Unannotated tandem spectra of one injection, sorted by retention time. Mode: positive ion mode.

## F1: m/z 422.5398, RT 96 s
MZ=149.0127|INT=100.0
MZ=130.9999|INT=91.5
MZ=167.0236|INT=47.5
MZ=376.5146|INT=30.3
MZ=288.4794|INT=24.3

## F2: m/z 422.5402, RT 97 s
MZ=149.0114|INT=100.0
MZ=131.0023|INT=64.7
MZ=167.0209|INT=40.6
MZ=327.4998|INT=20.2
MZ=317.5004|INT=17.3
MZ=376.5193|INT=16.9
MZ=328.4943|INT=13.7

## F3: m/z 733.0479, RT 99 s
MZ=622.0271|INT=100.0
MZ=644.0096|INT=65.0
MZ=149.0117|INT=29.1
MZ=377.0187|INT=28.8
MZ=131.0021|INT=24.1
MZ=167.0230|INT=20.3
MZ=623.0321|INT=19.7
MZ=602.0213|INT=16.9
MZ=645.0182|INT=11.8
MZ=386.0218|INT=11.7
MZ=397.0303|INT=6.3

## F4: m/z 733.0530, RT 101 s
MZ=622.0292|INT=100.0
MZ=644.0103|INT=61.4
MZ=377.0170|INT=33.4
MZ=149.0104|INT=31.8
MZ=131.0003|INT=17.2
MZ=623.0428|INT=9.4
MZ=645.0095|INT=8.2

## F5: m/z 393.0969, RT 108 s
MZ=319.0594|INT=100.0
MZ=301.0483|INT=24.8
MZ=232.0656|INT=13.6
MZ=337.0696|INT=13.1
MZ=320.0602|INT=12.3
MZ=302.0492|INT=7.0
MZ=257.0584|INT=6.9
MZ=250.0759|INT=6.7
MZ=188.0404|INT=5.9
MZ=277.0507|INT=5.9
MZ=275.0695|INT=5.7
MZ=214.0540|INT=5.1
MZ=283.0383|INT=4.4

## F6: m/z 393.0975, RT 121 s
MZ=319.0605|INT=100.0
MZ=301.0501|INT=21.4
MZ=320.0645|INT=11.3
MZ=337.0710|INT=9.9
MZ=250.0763|INT=8.5
MZ=232.0620|INT=7.5
MZ=275.0710|INT=7.4
MZ=257.0609|INT=6.5
MZ=277.0530|INT=5.9
MZ=214.0493|INT=5.4
MZ=283.0348|INT=4.3

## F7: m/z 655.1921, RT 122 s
MZ=319.0596|INT=100.0
MZ=563.1415|INT=43.0
MZ=393.0971|INT=42.4
MZ=564.1452|INT=21.2
MZ=338.1059|INT=15.4
MZ=320.0633|INT=14.3
MZ=337.0726|INT=14.0
MZ=394.1048|INT=11.7
MZ=301.0485|INT=10.5

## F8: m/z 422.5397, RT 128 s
MZ=149.0118|INT=100.0
MZ=131.0043|INT=54.2
MZ=376.5158|INT=40.2
MZ=167.0225|INT=33.7
MZ=297.4804|INT=26.8
MZ=307.4924|INT=25.3
MZ=318.4960|INT=24.8
MZ=326.4971|INT=21.0

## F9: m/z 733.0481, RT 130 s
MZ=622.0293|INT=100.0
MZ=644.0103|INT=67.8
MZ=377.0154|INT=40.7
MZ=131.0012|INT=22.7
MZ=149.0131|INT=21.8
MZ=167.0239|INT=21.7
MZ=602.0175|INT=12.7
MZ=386.0233|INT=11.4
MZ=645.0115|INT=10.7
MZ=621.9717|INT=9.7
MZ=623.0170|INT=7.2

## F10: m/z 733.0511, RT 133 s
MZ=622.0286|INT=100.0
MZ=644.0118|INT=73.2
MZ=377.0182|INT=39.0
MZ=131.0028|INT=37.4
MZ=149.0112|INT=31.0
MZ=167.0217|INT=19.1
MZ=645.0223|INT=11.1
MZ=115.0364|INT=10.5
MZ=386.0269|INT=8.8
MZ=602.0073|INT=8.6
MZ=623.0278|INT=7.3

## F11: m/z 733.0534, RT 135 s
MZ=622.0256|INT=100.0
MZ=644.0128|INT=76.9
MZ=377.0173|INT=46.1
MZ=149.0125|INT=44.1
MZ=167.0224|INT=28.0
MZ=131.0014|INT=25.1
MZ=602.0258|INT=12.6
MZ=623.0302|INT=11.4
MZ=645.0134|INT=10.8
MZ=386.0166|INT=8.4
MZ=624.0341|INT=8.4

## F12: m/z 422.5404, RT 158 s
MZ=131.0023|INT=100.0
MZ=149.0124|INT=89.6
MZ=167.0226|INT=45.2
MZ=308.4912|INT=30.5
MZ=307.4899|INT=21.6
MZ=376.5178|INT=21.4
MZ=297.4900|INT=20.9
MZ=286.4879|INT=20.5
MZ=288.4830|INT=20.3
MZ=337.4968|INT=18.7
MZ=327.4982|INT=17.8

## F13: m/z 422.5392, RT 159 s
MZ=167.0246|INT=100.0
MZ=130.9993|INT=98.4
MZ=149.0138|INT=70.8
MZ=415.9730|INT=51.4
MZ=98.9747|INT=50.8
MZ=393.9663|INT=43.2

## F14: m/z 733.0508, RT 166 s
MZ=622.0305|INT=100.0
MZ=644.0109|INT=60.5
MZ=377.0123|INT=28.0
MZ=131.0031|INT=25.7
MZ=149.0141|INT=19.2
MZ=386.0189|INT=12.4
MZ=623.0374|INT=12.3
MZ=115.0373|INT=11.6
MZ=167.0229|INT=10.4
MZ=645.0038|INT=9.2
MZ=602.0195|INT=7.6
MZ=697.9960|INT=6.9

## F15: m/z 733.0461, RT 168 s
MZ=622.0277|INT=100.0
MZ=644.0054|INT=62.7
MZ=377.0195|INT=32.0
MZ=131.0052|INT=25.6
MZ=149.0125|INT=21.4
MZ=115.0348|INT=16.8
MZ=623.0298|INT=14.7
MZ=602.0224|INT=13.2
MZ=645.0120|INT=12.6
MZ=167.0139|INT=11.9

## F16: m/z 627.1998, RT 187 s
MZ=351.0859|INT=100.0
MZ=624.0323|INT=94.5
MZ=342.0800|INT=69.7
MZ=333.0775|INT=55.0
MZ=627.1996|INT=25.9
MZ=610.1691|INT=15.7
MZ=334.0677|INT=15.5
MZ=291.0700|INT=14.9
MZ=352.0874|INT=14.7
MZ=625.0369|INT=13.0
MZ=337.1035|INT=10.9
MZ=480.1354|INT=10.9
MZ=317.1146|INT=10.1
MZ=623.0344|INT=10.0

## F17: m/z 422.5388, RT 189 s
MZ=131.0011|INT=100.0
MZ=149.0113|INT=80.1
MZ=351.0879|INT=64.3
MZ=167.0206|INT=49.6
MZ=291.0675|INT=37.5
MZ=334.0591|INT=37.1
MZ=333.0773|INT=23.9
MZ=112.9905|INT=18.1
MZ=342.0842|INT=17.9
MZ=297.9881|INT=15.4
MZ=248.0636|INT=15.2

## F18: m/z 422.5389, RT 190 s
MZ=149.0118|INT=100.0
MZ=131.0039|INT=67.9
MZ=351.0880|INT=52.7
MZ=167.0235|INT=24.5
MZ=393.9752|INT=21.8
MZ=333.0713|INT=19.3
MZ=291.0693|INT=17.9

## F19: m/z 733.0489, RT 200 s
MZ=622.0294|INT=100.0
MZ=644.0135|INT=52.4
MZ=377.0171|INT=49.0
MZ=149.0116|INT=28.5
MZ=131.0017|INT=26.4
MZ=623.0297|INT=15.7
MZ=167.0232|INT=15.0
MZ=602.0239|INT=13.9
MZ=115.0380|INT=11.1
MZ=386.0251|INT=9.7
MZ=645.0094|INT=9.5
MZ=643.9532|INT=6.9
MZ=168.0266|INT=6.5

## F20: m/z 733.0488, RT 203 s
MZ=622.0298|INT=100.0
MZ=644.0072|INT=58.4
MZ=377.0185|INT=30.9
MZ=149.0116|INT=26.0
MZ=623.0353|INT=20.0
MZ=131.0014|INT=19.0
MZ=167.0213|INT=14.7
MZ=641.0122|INT=11.0
MZ=602.0187|INT=11.0
MZ=645.0234|INT=8.5

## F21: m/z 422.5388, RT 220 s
MZ=149.0138|INT=100.0
MZ=131.0022|INT=73.2
MZ=167.0224|INT=24.5
MZ=413.9847|INT=12.1
MZ=329.9584|INT=11.0

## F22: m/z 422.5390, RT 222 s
MZ=149.0123|INT=100.0
MZ=131.0035|INT=92.8
MZ=167.0227|INT=55.3
MZ=98.9760|INT=14.7
MZ=393.9735|INT=13.3

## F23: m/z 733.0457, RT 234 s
MZ=622.0276|INT=100.0
MZ=644.0103|INT=45.3
MZ=377.0160|INT=39.5
MZ=149.0126|INT=38.5
MZ=131.0028|INT=27.5
MZ=167.0239|INT=25.5
MZ=623.0294|INT=15.1
MZ=602.0267|INT=13.8
MZ=378.0122|INT=8.6
MZ=397.0297|INT=8.4

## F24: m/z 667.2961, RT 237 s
MZ=345.1428|INT=100.0
MZ=622.0288|INT=24.5
MZ=346.1434|INT=19.8
MZ=623.0302|INT=4.9

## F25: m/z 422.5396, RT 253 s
MZ=149.0132|INT=100.0
MZ=131.0015|INT=97.6
MZ=167.0221|INT=34.0
MZ=98.9748|INT=12.5
MZ=223.0490|INT=11.7

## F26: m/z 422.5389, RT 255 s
MZ=149.0119|INT=100.0
MZ=131.0023|INT=80.9
MZ=167.0224|INT=60.4
MZ=393.9705|INT=16.9
MZ=413.9798|INT=14.6
MZ=98.9734|INT=13.3
MZ=331.9526|INT=11.7
MZ=221.0311|INT=10.6

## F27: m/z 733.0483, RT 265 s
MZ=622.0311|INT=100.0
MZ=644.0129|INT=85.4
MZ=149.0130|INT=51.6
MZ=377.0177|INT=30.0
MZ=167.0242|INT=20.4
MZ=130.9983|INT=19.9
MZ=602.0248|INT=19.5
MZ=623.0266|INT=15.0
MZ=333.0646|INT=11.7
MZ=640.9894|INT=10.7
MZ=376.4572|INT=10.0

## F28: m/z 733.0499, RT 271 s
MZ=622.0276|INT=100.0
MZ=644.0121|INT=74.9
MZ=377.0170|INT=47.8
MZ=149.0117|INT=35.8
MZ=131.0037|INT=27.6
MZ=386.0255|INT=17.5
MZ=167.0249|INT=15.8
MZ=602.0229|INT=13.2
MZ=641.0054|INT=11.8

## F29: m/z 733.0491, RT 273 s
MZ=622.0289|INT=100.0
MZ=644.0114|INT=75.1
MZ=377.0149|INT=59.6
MZ=149.0123|INT=39.1
MZ=131.0024|INT=27.4
MZ=167.0240|INT=25.4
MZ=115.0363|INT=19.9
MZ=623.0309|INT=13.6
MZ=602.0195|INT=12.0
MZ=386.0223|INT=11.2

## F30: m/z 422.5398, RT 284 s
MZ=149.0129|INT=100.0
MZ=131.0023|INT=97.0
MZ=167.0245|INT=70.8
MZ=289.9442|INT=20.1
MZ=393.9680|INT=18.7
MZ=274.9347|INT=13.4
MZ=151.0103|INT=12.9
MZ=287.9536|INT=12.9

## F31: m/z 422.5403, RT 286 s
MZ=149.0134|INT=100.0
MZ=131.0015|INT=92.9
MZ=167.0215|INT=47.3
MZ=373.9631|INT=14.1

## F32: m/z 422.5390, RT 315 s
MZ=149.0123|INT=100.0
MZ=131.0018|INT=68.5
MZ=167.0257|INT=46.6
MZ=393.9660|INT=18.0
MZ=289.9477|INT=17.2
MZ=415.9732|INT=10.8
MZ=309.9447|INT=10.7

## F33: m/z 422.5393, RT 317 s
MZ=131.0019|INT=100.0
MZ=149.0121|INT=90.2
MZ=167.0214|INT=50.7
MZ=297.9941|INT=20.1
MZ=98.9757|INT=16.3
MZ=415.9785|INT=15.4
MZ=134.9944|INT=14.2

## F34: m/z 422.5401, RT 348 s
MZ=149.0129|INT=100.0
MZ=131.0010|INT=99.4
MZ=167.0227|INT=24.3
MZ=112.9925|INT=22.0
MZ=393.9741|INT=18.1
MZ=415.9706|INT=15.6

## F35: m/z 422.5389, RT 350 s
MZ=149.0114|INT=100.0
MZ=131.0022|INT=95.4
MZ=167.0228|INT=56.3
MZ=223.0489|INT=16.8
MZ=393.9703|INT=14.4

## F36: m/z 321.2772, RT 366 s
MZ=209.1517|INT=100.0
MZ=321.2781|INT=14.9
MZ=149.0130|INT=10.2
MZ=210.1509|INT=8.8
MZ=139.0680|INT=6.4
MZ=167.0182|INT=5.9
MZ=236.1747|INT=5.1
MZ=131.0013|INT=4.3

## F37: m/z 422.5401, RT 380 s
MZ=149.0122|INT=100.0
MZ=131.0016|INT=95.2
MZ=167.0244|INT=59.8
MZ=233.0318|INT=14.1
MZ=150.0161|INT=12.9

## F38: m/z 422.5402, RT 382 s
MZ=131.0005|INT=100.0
MZ=149.0127|INT=72.3
MZ=167.0234|INT=39.8
MZ=56.9679|INT=14.5
MZ=112.9921|INT=13.3
MZ=393.9710|INT=13.3
MZ=119.0027|INT=12.2
MZ=135.0000|INT=11.6
MZ=191.0236|INT=10.6
MZ=223.0520|INT=10.4
MZ=319.0021|INT=10.4

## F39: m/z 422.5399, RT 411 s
MZ=149.0118|INT=100.0
MZ=131.0043|INT=73.3
MZ=167.0226|INT=61.4
MZ=351.9612|INT=23.9

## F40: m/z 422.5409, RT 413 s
MZ=149.0121|INT=100.0
MZ=131.0023|INT=80.2
MZ=167.0232|INT=79.1
MZ=308.0025|INT=17.9

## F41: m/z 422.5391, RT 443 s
MZ=149.0130|INT=100.0
MZ=131.0022|INT=62.6
MZ=167.0257|INT=26.1
MZ=321.1483|INT=16.7
MZ=134.9976|INT=16.3

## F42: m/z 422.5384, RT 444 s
MZ=131.0017|INT=100.0
MZ=149.0093|INT=76.8
MZ=167.0212|INT=60.2
MZ=337.5009|INT=20.2
MZ=376.5215|INT=19.3

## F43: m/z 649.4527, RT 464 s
MZ=649.4530|INT=100.0
MZ=337.1036|INT=16.6
MZ=338.1102|INT=5.7

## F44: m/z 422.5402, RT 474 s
MZ=149.0127|INT=100.0
MZ=131.0016|INT=99.1
MZ=167.0271|INT=45.3
MZ=112.9925|INT=36.8

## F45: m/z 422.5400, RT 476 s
MZ=149.0141|INT=100.0
MZ=167.0250|INT=78.6
MZ=131.0023|INT=75.3
MZ=180.9917|INT=33.9
MZ=112.9916|INT=25.5

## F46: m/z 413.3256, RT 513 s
MZ=413.3250|INT=100.0
MZ=410.4741|INT=14.3
MZ=411.4740|INT=7.0

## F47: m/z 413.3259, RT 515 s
MZ=413.3238|INT=100.0
MZ=410.4751|INT=28.6
MZ=411.4754|INT=23.7

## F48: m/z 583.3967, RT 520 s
MZ=583.3938|INT=100.0
MZ=157.1065|INT=5.4
MZ=558.0153|INT=5.1
MZ=233.1745|INT=4.4
MZ=389.2539|INT=4.2
MZ=117.0908|INT=3.2

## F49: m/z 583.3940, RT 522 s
MZ=583.3940|INT=100.0
MZ=389.2547|INT=8.4
MZ=558.0192|INT=6.8
MZ=447.2961|INT=6.4
MZ=580.3808|INT=3.7

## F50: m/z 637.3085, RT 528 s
MZ=581.2440|INT=100.0
MZ=637.3060|INT=34.2
MZ=582.2487|INT=33.7
MZ=393.0876|INT=31.9
MZ=525.1839|INT=31.2
MZ=337.0243|INT=24.3
MZ=583.2518|INT=7.2
MZ=526.1863|INT=6.6
MZ=147.1145|INT=6.3
MZ=469.1197|INT=5.7
MZ=394.1019|INT=4.0

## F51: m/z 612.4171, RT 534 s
MZ=612.4166|INT=100.0
MZ=389.2541|INT=3.3
MZ=337.1026|INT=2.9

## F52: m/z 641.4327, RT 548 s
MZ=641.4352|INT=100.0
MZ=445.2767|INT=2.0
MZ=186.1257|INT=2.0

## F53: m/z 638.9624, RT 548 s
MZ=447.2834|INT=100.0
MZ=389.2522|INT=94.5
MZ=563.3768|INT=83.5

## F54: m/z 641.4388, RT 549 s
MZ=641.4341|INT=100.0
MZ=117.0917|INT=5.9
MZ=331.2029|INT=4.1
MZ=157.0982|INT=3.7

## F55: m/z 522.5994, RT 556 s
MZ=522.5986|INT=100.0
MZ=270.3172|INT=3.1
MZ=520.5735|INT=1.8

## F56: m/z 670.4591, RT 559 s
MZ=670.4578|INT=100.0
MZ=389.2560|INT=6.6
MZ=117.0959|INT=4.7
MZ=447.2806|INT=3.7
MZ=448.2982|INT=3.0

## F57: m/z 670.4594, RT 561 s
MZ=670.4582|INT=100.0
MZ=622.0327|INT=7.0
MZ=389.2518|INT=3.2
MZ=117.0920|INT=2.8

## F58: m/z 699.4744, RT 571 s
MZ=699.4757|INT=100.0
MZ=233.1777|INT=5.3
MZ=389.2527|INT=4.5
MZ=447.2996|INT=3.9
MZ=175.1348|INT=3.8
MZ=203.0527|INT=3.8

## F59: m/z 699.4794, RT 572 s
MZ=699.4784|INT=100.0
MZ=505.3358|INT=3.0
MZ=203.0558|INT=3.0
MZ=337.1155|INT=2.5

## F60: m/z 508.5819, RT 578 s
MZ=508.5844|INT=100.0
MZ=505.3400|INT=5.1

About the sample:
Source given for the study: food fermentation metagenome
Mass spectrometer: maXis
Preparation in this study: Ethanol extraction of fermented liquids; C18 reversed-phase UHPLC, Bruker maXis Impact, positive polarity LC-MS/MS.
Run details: food ontology: agave sap; method: C18 RP-UHPLC, positive mode, maXis Impact; material: Tequila; setting: beverage; extract: ethanol
Title: GFOP - Food - Plate3 fermentedLQ
MassIVE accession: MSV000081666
